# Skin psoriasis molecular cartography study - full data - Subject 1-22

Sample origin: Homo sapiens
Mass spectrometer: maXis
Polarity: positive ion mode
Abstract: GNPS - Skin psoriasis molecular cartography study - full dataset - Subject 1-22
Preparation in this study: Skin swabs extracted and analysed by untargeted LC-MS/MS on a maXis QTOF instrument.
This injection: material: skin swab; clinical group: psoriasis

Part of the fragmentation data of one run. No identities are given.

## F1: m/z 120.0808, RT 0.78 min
120.079 999
120.012 314
120.034 136

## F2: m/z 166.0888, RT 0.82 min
166.086 999
120.081 798
149.065 110
103.054 71
121.088 41
131.053 39
107.088 38
143.995 37
162.008 33
107.048 27

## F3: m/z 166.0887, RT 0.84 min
166.087 999
120.081 391
131.049 37
149.058 37
102.971 23
121.085 14
120.124 13

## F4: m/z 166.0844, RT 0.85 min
166.087 999
120.080 569
121.084 107
102.973 29
162.012 25
131.073 22
131.052 21
149.064 20
107.049 19
125.092 19
84.960 18

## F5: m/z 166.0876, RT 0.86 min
166.086 999
120.081 891
149.056 55
121.085 41
103.054 30
125.987 29
107.055 27
125.085 27

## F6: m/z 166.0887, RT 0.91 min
166.087 999
120.081 622
121.084 67

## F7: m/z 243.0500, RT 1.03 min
243.047 999
115.039 197
165.057 166
204.017 121
183.063 98
153.054 96

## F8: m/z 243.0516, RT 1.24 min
243.048 999
203.006 113
207.135 87
197.008 85
225.181 79
125.135 57
209.112 30

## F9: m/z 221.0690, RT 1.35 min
185.043 999
157.049 520
203.058 340
139.005 330
129.018 322
175.057 254
157.012 200
205.103 147
193.034 112
148.974 90
147.025 32

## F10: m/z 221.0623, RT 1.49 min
157.051 999
203.053 616
115.043 551
185.053 383
129.018 354
139.003 335
175.031 219
157.014 213
202.154 142
158.057 135
147.034 119
175.066 113
177.174 45
133.044 42

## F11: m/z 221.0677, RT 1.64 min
185.044 999
157.051 815
203.055 576
175.064 430
139.008 354
147.034 281
129.018 224
157.013 210
175.020 199
140.008 168
204.059 155
115.042 140
158.021 135
176.023 62
216.975 31

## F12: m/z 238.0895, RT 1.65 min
221.067 999
185.046 581
175.058 510
203.057 361
157.052 192
158.016 179
140.003 172
157.011 172
115.040 169
129.017 159
175.026 156
204.060 156
147.031 154
149.064 138
205.002 128
111.011 125
124.986 123
196.063 108
178.032 102
231.019 79
139.823 61
203.118 41

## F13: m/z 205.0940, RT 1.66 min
188.070 999
121.999 170
181.953 112
146.063 101
181.984 34

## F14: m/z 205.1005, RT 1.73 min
188.071 999
205.100 149
189.071 127
144.077 119
190.083 58
182.957 49
146.065 43
164.994 43
170.057 39
147.057 39

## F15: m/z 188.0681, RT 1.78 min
146.065 999
118.064 662
140.960 462
129.026 412
163.956 381
181.957 362
170.065 262
170.056 231

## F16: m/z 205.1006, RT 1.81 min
188.070 999
205.098 413
189.076 140
146.061 117
170.059 47
190.010 39
159.089 35
160.092 33
187.992 33
132.081 32

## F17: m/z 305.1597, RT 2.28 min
305.160 999
137.062 109
244.968 74
199.039 65
165.058 57
280.023 52
260.134 50
293.916 22

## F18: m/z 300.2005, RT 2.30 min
283.171 999
284.184 205
300.197 135
285.168 118
259.254 116
283.021 101
231.130 60
177.113 48
239.090 34

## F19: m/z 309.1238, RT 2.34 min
117.091 999
263.116 746
135.099 580
173.042 338
245.100 314
163.147 310
291.098 257
307.150 223
136.103 209
287.031 206
185.083 199
201.074 189
174.050 175
219.046 175
267.078 162
243.026 159
118.095 125
307.084 108
292.099 54

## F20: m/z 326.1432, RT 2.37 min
263.114 999
291.111 778
309.115 776
117.091 689
135.103 447
177.109 389
285.280 344
219.052 294
136.104 245
133.088 213
174.048 187
291.143 155
225.014 134
299.115 129
116.077 121
267.272 113
264.127 97
292.107 79
307.208 76
310.164 60
310.130 39

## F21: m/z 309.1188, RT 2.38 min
135.103 999
263.113 807
219.048 566
117.090 469
264.120 155
226.930 114
155.035 108
202.045 80
291.109 72
238.071 66
173.042 58
201.040 58
272.181 56
220.054 55
136.106 48
111.043 42
292.113 42
183.029 39

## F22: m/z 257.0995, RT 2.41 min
257.098 999
86.095 65
163.107 57

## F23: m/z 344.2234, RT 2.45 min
327.205 999
328.205 167
185.086 113
325.292 76
133.084 62
221.149 56
214.117 55
177.104 53
242.993 53
177.977 47
225.965 44
329.187 44
152.060 39

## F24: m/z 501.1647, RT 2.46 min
501.160 999
176.069 71
371.223 47
186.095 45
441.147 38
322.056 31
257.104 30
347.044 27
389.082 20

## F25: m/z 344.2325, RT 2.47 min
327.199 999
133.087 308
328.206 186
344.234 68
125.057 63
221.133 62
259.043 62
177.110 54
309.200 54
181.072 47
175.091 45
283.180 42

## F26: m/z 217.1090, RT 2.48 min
111.040 999
202.853 200

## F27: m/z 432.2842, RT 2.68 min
415.255 999
177.116 601
416.253 279
133.083 114
285.136 109
178.123 83
215.136 74
179.127 71
313.051 62
239.153 59
221.136 57
388.138 56
381.228 48
309.194 39
281.100 32
301.089 32

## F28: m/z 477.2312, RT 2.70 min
477.231 999
107.047 130
259.082 120
346.925 115
415.258 105
399.171 96
209.118 95
263.128 93
173.097 91
293.114 89
364.182 79
299.148 69
407.099 66
357.167 57
328.801 56
279.735 19

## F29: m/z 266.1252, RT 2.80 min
249.098 999
203.054 754
185.047 675
203.090 629
157.051 457
139.001 296
157.016 226
175.058 164
204.096 148
186.048 123
158.051 99
250.092 92
197.061 73
251.101 69
188.151 67
221.172 65
242.985 49

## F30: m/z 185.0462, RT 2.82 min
185.044 999
139.002 958
157.014 339
163.116 172
111.005 156
158.021 152
154.065 150
169.138 143
170.067 141
162.012 122
156.076 115
124.048 109
182.009 98
153.052 54
175.971 41
